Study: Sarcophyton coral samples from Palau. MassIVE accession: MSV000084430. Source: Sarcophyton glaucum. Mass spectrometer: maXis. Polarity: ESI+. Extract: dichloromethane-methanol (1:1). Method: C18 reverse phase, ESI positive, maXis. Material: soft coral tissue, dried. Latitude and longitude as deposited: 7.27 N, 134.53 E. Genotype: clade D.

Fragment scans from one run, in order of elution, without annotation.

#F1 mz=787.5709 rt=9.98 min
Big peaks: [313.263]
Mid-size peaks: [309.231	314.266	547.470	548.473	310.234]

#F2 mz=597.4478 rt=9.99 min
Big peaks: [597.448	595.433]
Mid-size peaks: [341.199	594.457	339.184	579.437	343.215]
Small peaks: [342.204	340.186	553.458	580.441	554.461	308.214]

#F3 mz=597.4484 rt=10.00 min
Big peaks: [597.448	595.433]
Mid-size peaks: [341.199	594.455	579.438	339.183	343.214]
Small peaks: [342.203	580.441	310.215	323.187	473.391]

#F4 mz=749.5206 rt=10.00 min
Big peaks: [749.520]
Mid-size peaks: [497.306	493.272	579.439	498.310]
Small peaks: [747.537	428.366	184.052	746.553	581.451	313.262	494.274	474.183	582.466]

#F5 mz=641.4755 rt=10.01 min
Big peaks: [641.474]
Mid-size peaks: [639.460	581.451	520.507	502.495	264.255]
Small peaks: [582.456	383.210	518.488	638.537	323.186	579.439	500.479	280.249]

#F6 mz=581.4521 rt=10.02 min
Big peaks: [581.452	579.438]
Mid-size peaks: [325.204	323.188]
Small peaks: [327.217	107.056	235.190	159.093	326.205	133.074	578.583	267.198	121.071	324.191]

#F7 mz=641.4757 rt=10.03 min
Big peaks: [641.475	639.462]
Mid-size peaks: [581.455	520.504	502.494	383.211	264.253	385.227	582.457	638.450	638.537	323.188	518.490]
Small peaks: [579.435]

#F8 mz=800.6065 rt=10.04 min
Big peaks: [800.606]
Mid-size peaks: [104.076	132.075]
Small peaks: [797.578	184.052	178.085	798.579	105.080	133.078	531.434	544.364	495.436	476.175]

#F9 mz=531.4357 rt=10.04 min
Big peaks: [531.435]
Mid-size peaks: [529.420]
Small peaks: [407.307	528.409	408.309	405.326	485.390	121.074	431.346	276.255	147.092]

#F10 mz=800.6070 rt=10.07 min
Big peaks: [800.608]
Mid-size peaks: [104.077	132.075]
Small peaks: [797.575	798.584	184.052	178.085	86.062	531.437	299.050	472.366	544.363	105.079	285.228]

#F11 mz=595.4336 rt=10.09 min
Big peaks: [595.433]
Small peaks: [341.200	339.183	593.415	593.450]

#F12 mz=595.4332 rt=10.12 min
Big peaks: [595.436]
Mid-size peaks: [593.419	339.184]
Small peaks: [341.198	309.207	343.215	308.200	340.185	310.213	133.075	147.093	531.436	177.069	123.014]

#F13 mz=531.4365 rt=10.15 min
Big peaks: [529.420	531.435]

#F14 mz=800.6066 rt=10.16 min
Big peaks: [800.607]
Mid-size peaks: [104.076	132.075	797.577]
Small peaks: [798.580	184.051	133.078	178.086	544.358	105.080	796.576	299.051	86.062	472.356]

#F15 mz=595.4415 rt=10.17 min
Big peaks: [595.439	593.452]
Mid-size peaks: [341.200	339.183	499.371]
Small peaks: [310.217	343.215	592.435	592.416	309.204	121.072	325.206	340.186	531.436]

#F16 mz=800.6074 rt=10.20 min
Big peaks: [800.608]
Mid-size peaks: [104.076	797.577	132.075]
Small peaks: [798.578	526.216	178.084	796.572	86.064	472.360	184.053	133.076	544.364	524.201]

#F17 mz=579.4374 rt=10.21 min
Big peaks: [579.437]
Mid-size peaks: [325.204	323.188]
Small peaks: [327.220	577.426	326.206	107.055	147.092	324.191	267.197	121.072	159.093	577.475	133.075]

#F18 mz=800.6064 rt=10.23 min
Big peaks: [800.606]
Mid-size peaks: [104.076	132.075	526.216	797.576]
Small peaks: [798.583	476.178	796.575	527.223	178.085	472.358	105.080	184.051	525.207]

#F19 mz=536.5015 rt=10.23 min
Big peaks: [262.239]
Mid-size peaks: [263.242	280.250	250.239]

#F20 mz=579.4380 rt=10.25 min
Big peaks: [579.437]
Mid-size peaks: [577.424	323.187	325.202	327.219	321.172]
Small peaks: [328.223	107.055	326.205	324.193	322.172	159.093	339.185	267.196]

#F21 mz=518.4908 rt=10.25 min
Big peaks: [262.239]
Mid-size peaks: [263.242	280.251	250.237]

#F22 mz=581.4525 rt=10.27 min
Big peaks: [581.452	579.436	578.425]
Mid-size peaks: [323.188	325.203	301.204	327.218]
Small peaks: [322.175	324.191	321.171	326.209]

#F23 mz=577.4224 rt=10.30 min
Big peaks: [577.422]
Mid-size peaks: [323.187	321.172	575.463	301.204	325.203]
Small peaks: [147.091	121.073	339.184	322.174	574.454	324.192	107.055	145.076]

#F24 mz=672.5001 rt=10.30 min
Big peaks: [672.499	416.253	352.253	608.502]
Mid-size peaks: [417.255	609.503	353.258	388.197	670.526]
Small peaks: [669.503	218.135	418.252	354.267	669.569]

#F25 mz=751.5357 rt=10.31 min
Big peaks: [751.536]
Mid-size peaks: [497.305	495.289]
Small peaks: [498.311	749.551	313.263	581.451	496.293	748.525	311.251	239.221]

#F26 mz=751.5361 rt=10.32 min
Big peaks: [751.536]
Mid-size peaks: [497.306	495.289]
Small peaks: [498.309	496.291	749.543	581.451	313.262	582.457	475.323	499.309	748.574	748.534	311.247]

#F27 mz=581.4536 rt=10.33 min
Big peaks: [581.453	579.437]
Mid-size peaks: [323.188	325.202]
Small peaks: [327.219	326.206]

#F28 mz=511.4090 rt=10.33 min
Big peaks: [511.409]
Mid-size peaks: [509.394	254.233	282.266]
Small peaks: [109.070	283.266	256.248	509.262	281.283	235.191	271.265	310.302	181.059	251.109]

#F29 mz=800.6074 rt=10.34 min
Big peaks: [800.606]
Mid-size peaks: [104.076	797.577	132.075]
Small peaks: [798.583	178.087	796.570	105.081	133.076	544.366	581.457	439.276	397.183	355.179]

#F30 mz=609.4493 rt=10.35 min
Big peaks: [609.449]
Mid-size peaks: [353.200]
Small peaks: [354.204	607.429	355.214	351.184	133.074	297.194]
